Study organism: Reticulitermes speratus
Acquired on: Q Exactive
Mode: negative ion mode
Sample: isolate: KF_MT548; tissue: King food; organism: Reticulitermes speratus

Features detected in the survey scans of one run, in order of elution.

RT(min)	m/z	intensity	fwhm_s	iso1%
55.26	623.753	1.6e4	8	-
55.26	518.240	1.6e4	12	-
55.26	582.750	1.5e4	20	-
55.26	509.800	1.3e4	33	-
55.26	595.758	1.3e4	30	43
55.26	621.734	1.2e4	29	-
55.26	508.211	1.2e4	12	-
55.26	641.800	1.1e4	28	-
55.26	426.841	1.1e4	24	-
55.26	503.785	1.0e4	14	-
55.26	554.748	1.0e4	14	-
55.26	637.805	8.8e3	24	-
55.26	452.006	8.4e3	28	-
55.26	510.803	8.1e3	8	-
55.26	494.053	7.9e3	17	-
55.30	236.931	1.3e4	135	-
55.34	413.794	8.4e3	23	-
55.42	497.791	2.9e4	30	-
55.42	515.791	1.5e4	36	-
55.42	660.714	1.4e4	28	-
55.42	554.844	1.2e4	30	-
55.42	551.848	1.1e4	28	-
55.42	499.790	1.0e4	44	-
55.42	350.860	9.7e3	35	-
55.51	535.796	9.8e3	18	42
55.54	352.856	6.8e4	35	-
55.54	511.795	6.1e4	30	23
55.54	539.791	5.3e4	28	22
55.54	465.790	2.3e4	31	17
55.54	366.908	2.3e4	48	-
55.54	543.785	1.6e4	31	-
55.54	551.750	1.1e4	30	-
55.54	504.805	9.5e3	14	-
55.54	586.746	8.3e3	21	-
55.54	549.752	8.3e3	30	-
55.54	514.840	8.2e3	26	-
55.54	533.778	8.0e3	14	-
55.57	436.817	1.6e4	35	-
55.57	479.745	1.3e4	15	-
56.02	242.177	1.6e4	662	-
